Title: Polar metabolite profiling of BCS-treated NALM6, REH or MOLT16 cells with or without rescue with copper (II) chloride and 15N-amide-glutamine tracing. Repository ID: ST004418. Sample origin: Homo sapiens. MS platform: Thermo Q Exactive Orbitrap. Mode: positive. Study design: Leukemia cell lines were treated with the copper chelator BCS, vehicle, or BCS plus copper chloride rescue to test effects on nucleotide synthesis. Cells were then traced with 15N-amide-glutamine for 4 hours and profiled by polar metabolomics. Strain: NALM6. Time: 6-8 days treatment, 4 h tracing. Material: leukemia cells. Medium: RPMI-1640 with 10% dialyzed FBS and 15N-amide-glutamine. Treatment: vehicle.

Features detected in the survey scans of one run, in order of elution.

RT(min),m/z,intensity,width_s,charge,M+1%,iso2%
19.12,675.334,3.8e5,22,-,-,-
19.12,635.318,3.8e5,26,-,-,-
19.12,896.281,2.9e5,27,-,-,-
19.12,398.839,2.2e5,25,-,-,-
19.12,141.139,1.9e5,9,-,-,-
19.12,107.641,1.7e5,23,-,-,-
19.15,677.808,7.0e5,23,-,-,-
19.15,128.915,6.3e5,20,-,-,-
19.15,981.735,6.1e5,17,-,-,-
19.15,739.309,5.4e5,13,-,-,-
19.15,686.325,5.4e5,19,-,-,-
19.15,711.751,4.1e5,29,-,-,-
19.15,447.347,4.0e5,25,-,-,-
19.15,168.954,3.6e5,17,-,-,-
19.15,689.769,3.5e5,13,-,-,-
19.15,593.330,3.3e5,7,-,-,-
19.15,106.972,3.0e5,38,-,-,-
19.15,519.821,2.9e5,14,-,-,-
19.15,750.295,2.4e5,16,-,-,-
19.15,357.907,1.9e5,17,-,-,-
19.15,418.870,1.6e5,23,-,-,-
19.17,442.899,6.9e5,26,-,-,-
19.17,625.799,4.9e5,19,-,-,-
19.17,663.845,4.6e5,27,-,-,-
19.17,939.748,4.2e5,20,-,-,-
19.17,708.307,4.0e5,19,-,-,-
19.17,877.742,3.3e5,9,-,-,-
19.17,332.867,2.9e5,26,-,-,-
19.17,961.723,2.9e5,20,-,-,-
19.17,919.734,2.3e5,32,-,-,-
19.20,170.950,5.5e5,29,-,-,-
19.20,823.291,4.8e5,23,-,-,-
19.20,340.897,3.8e5,10,-,-,-
19.20,274.931,1.7e5,19,-,-,-
19.20,115.123,1.5e5,28,-,-,-
19.20,84.970,1.2e5,14,-,-,-
19.22,168.939,3.7e5,17,-,-,-
19.22,834.283,3.4e5,13,-,-,-
19.22,187.126,3.3e5,58,-,-,-
19.22,286.927,3.1e5,49,-,-,-
19.22,700.792,2.9e5,29,-,-,-
19.22,422.883,2.1e5,17,-,-,-
19.22,226.904,1.8e5,15,-,-,-
19.24,128.938,5.4e5,29,-,-,-
19.24,634.846,4.2e5,23,-,-,-
19.24,88.022,2.7e5,207,-,-,-
19.24,234.076,1.6e5,29,-,-,-
19.27,172.153,4.6e5,14,-,-,-
19.27,114.091,4.4e5,446,-,-,-
19.27,128.970,4.4e5,12,-,-,-
19.27,907.273,3.7e5,29,-,-,-
19.27,72.758,2.4e5,6,-,-,-
19.27,358.879,1.9e5,15,-,-,-
19.29,261.130,2.1e5,12,-,-,-
19.29,399.249,1.7e5,47,-,-,-
19.29,117.102,1.6e5,59,-,-,-
19.29,273.166,1.3e5,19,-,-,-
19.32,84.964,5.2e5,9,-,-,-
19.32,186.944,2.2e5,23,-,-,-
19.32,163.133,1.9e5,56,-,-,-
19.32,72.081,1.3e5,33,-,-,-
19.34,133.079,2.6e5,46,-,-,-
19.34,709.779,2.2e5,9,-,-,-
19.37,484.894,2.9e5,31,-,-,-
19.37,214.090,2.6e5,380,-,-,-
19.37,141.139,2.5e5,10,-,-,-
19.37,128.972,1.9e5,10,-,-,-
19.37,125.071,1.3e5,10,-,-,-
19.37,84.081,1.0e5,7,-,-,-
19.39,136.022,4.6e5,444,-,-,-
19.39,378.878,1.8e5,19,-,-,-
19.39,420.317,1.5e5,43,-,-,-
19.39,200.184,1.4e5,40,-,-,-
19.39,484.843,1.4e5,17,-,-,-
19.39,74.060,9.4e4,40,-,-,-
19.41,312.906,1.5e5,16,-,-,-
19.41,290.240,1.5e5,9,-,-,-
19.41,433.330,1.3e5,40,-,-,-
19.41,89.071,9.8e4,40,-,-,-
19.41,89.079,8.5e4,13,-,-,-
19.44,180.964,4.4e5,28,-,-,-
19.44,206.943,1.5e5,19,-,-,-
19.44,762.760,1.3e5,13,-,-,-
19.44,173.078,1.1e5,21,-,-,-
19.44,132.089,8.8e4,34,-,-,-
19.46,140.972,5.3e5,26,-,-,-
19.46,174.128,2.5e5,40,-,-,-
19.46,113.107,2.2e5,50,-,-,-
19.46,420.331,1.2e5,36,-,-,-
19.46,276.194,1.1e5,34,-,-,-
19.46,175.090,1.0e5,37,-,-,-
19.46,269.098,8.1e4,37,-,-,-
19.49,150.027,1.5e5,44,-,-,-
19.49,128.916,1.3e5,10,-,-,-
19.49,212.164,1.3e5,43,-,-,-
19.49,157.134,9.6e4,33,-,-,-
19.49,227.183,8.8e4,37,-,-,-
19.51,327.007,1.6e5,34,-,-,-
19.51,242.175,9.6e4,37,-,-,-
19.51,151.097,9.0e4,31,-,-,-
